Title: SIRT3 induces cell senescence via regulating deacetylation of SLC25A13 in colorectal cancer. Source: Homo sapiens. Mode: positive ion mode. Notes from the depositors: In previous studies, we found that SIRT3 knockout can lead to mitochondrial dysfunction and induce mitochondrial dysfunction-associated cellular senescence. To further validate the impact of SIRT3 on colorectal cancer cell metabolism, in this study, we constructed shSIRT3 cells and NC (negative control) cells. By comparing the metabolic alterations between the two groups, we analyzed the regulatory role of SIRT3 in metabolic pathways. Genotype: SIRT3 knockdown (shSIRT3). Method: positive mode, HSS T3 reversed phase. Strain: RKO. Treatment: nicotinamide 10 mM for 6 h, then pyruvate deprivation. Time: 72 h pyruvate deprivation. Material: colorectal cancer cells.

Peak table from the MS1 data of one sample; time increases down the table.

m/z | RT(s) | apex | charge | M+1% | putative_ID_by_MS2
783.5658 | 793 | 1.1e7 | - | - |
752.5155 | 793 | 5.3e6 | - | - |
321.3133 | 794 | 8.0e6 | 1 | 28 | C22H41O+
338.3613 | 794 | 5.2e6 | 1 | 27 |
336.3241 | 795 | 2.8e7 | 1 | 24 |
326.3034 | 795 | 8.6e6 | 1 | 20 |
316.2286 | 795 | 7.3e6 | 1 | 19 | C17H34NO2S+
144.9814 | 796 | 7.6e6 | 1 | 6 |
147.0909 | 798 | 9.4e7 | - | - | C9H11N2+
282.2199 | 798 | 7.8e6 | 1 | 23 |
782.5623 | 802 | 2.3e7 | - | - | C42H82NNaO8P+
808.5779 | 802 | 1.1e7 | 1 | 54 | C44H84NNaO8P+
372.2909 | 802 | 7.3e6 | 1 | 24 |
780.5470 | 802 | 6.1e6 | 1 | 54 | C42H80NNaO8P+
755.5347 | 802 | 5.5e6 | - | - |
756.5472 | 802 | 4.8e6 | - | - |
148.0942 | 803 | 9.9e6 | - | - |
148.0861 | 803 | 9.5e6 | - | - |
83.0606 | 804 | 5.3e6 | - | - |
256.2620 | 805 | 3.4e7 | 1 | 16 | Palmitamide, C16H33NO [M+H]+
147.0909 | 805 | 1.0e8 | - | - |
282.2200 | 805 | 4.5e7 | 1 | 22 | C20H28N+
111.0200 | 807 | 1.2e9 | - | - |
139.9871 | 807 | 5.0e8 | - | - |
112.0176 | 807 | 4.5e8 | - | - |
184.9845 | 807 | 3.2e8 | - | - |
131.5329 | 807 | 2.5e8 | - | - |
141.9825 | 807 | 1.9e8 | - | - |
132.5305 | 807 | 9.9e7 | - | - |
224.1268 | 807 | 6.0e6 | 1 | 12 | C12H18NO3+
167.0119 | 808 | 2.6e7 | - | - |
223.9871 | 808 | 1.7e7 | - | - |
496.3372 | 808 | 1.6e7 | 1 | 27 | LPC 16:0, C24H50NO7P [M+H]+
153.9925 | 808 | 1.3e7 | 1 | 7 |
99.5311 | 808 | 7.2e6 | - | - |
178.9898 | 808 | 6.0e6 | - | - |
125.9857 | 808 | 5.6e6 | - | - |
201.9747 | 808 | 5.3e6 | - | - |
108.0227 | 808 | 5.0e6 | - | - |
703.5708 | 808 | 4.9e6 | 1 | 55 |
480.3060 | 809 | 7.2e7 | 1 | 28 | LPE 18:1, C23H46NO7P [M+H]+
120.0252 | 809 | 2.9e7 | - | - |
205.0161 | 809 | 1.8e7 | 1 | 8 |
438.2955 | 809 | 1.2e7 | 1 | 26 | LPE O-16:1, C21H44NO6P [M+H]+
165.9821 | 809 | 1.2e7 | - | - |
130.5211 | 809 | 8.9e6 | - | - |
454.2904 | 809 | 8.1e6 | - | - |
195.9925 | 809 | 7.2e6 | - | - |
524.3685 | 809 | 5.5e6 | 1 | 30 |
466.3268 | 809 | 5.0e6 | - | - |
154.9894 | 810 | 9.6e7 | - | - |
83.0606 | 810 | 2.9e7 | 1 | 5 |
89.5068 | 810 | 2.8e7 | - | - |
138.9947 | 811 | 1.3e7 | 1 | 5 |
224.0105 | 811 | 5.6e6 | 1 | 8 |
141.9579 | 812 | 6.7e6 | - | - |
98.5121 | 812 | 5.7e7 | - | - |
89.5068 | 812 | 3.0e7 | - | - |
110.5215 | 812 | 2.6e7 | - | - |
130.5328 | 813 | 8.0e6 | - | - |
110.0199 | 814 | 3.3e8 | - | - |
182.9843 | 814 | 6.8e7 | 1 | 5 |
109.0223 | 814 | 2.1e7 | 1 | 5 |
154.9895 | 815 | 1.6e8 | 1 | 4 |
113.9634 | 815 | 3.0e7 | 1 | 2 |
196.0158 | 815 | 1.5e7 | - | - |
152.9942 | 815 | 1.1e7 | 1 | 6 |
147.0909 | 815 | 6.3e6 | - | - |
98.5121 | 818 | 5.3e7 | 1 | 0 |
83.0606 | 819 | 3.1e7 | - | - |
130.0494 | 819 | 7.9e6 | - | - |
98.5121 | 825 | 3.1e7 | - | - |
171.9921 | 826 | 1.1e7 | - | - |
83.0606 | 827 | 2.2e7 | - | - |
282.9088 | 830 | 1.8e7 | - | - |
169.9765 | 834 | 1.4e7 | 1 | 5 |
171.9921 | 838 | 1.5e7 | - | - |
130.0494 | 838 | 8.5e6 | - | - |
83.0606 | 841 | 1.6e7 | - | - |
199.9869 | 841 | 1.5e7 | 1 | 5 |
84.0810 | 844 | 1.9e7 | - | - |
84.0810 | 847 | 2.0e7 | - | - |
84.0810 | 871 | 3.6e7 | - | - | C5H10N+
84.0810 | 880 | 3.3e7 | - | - |
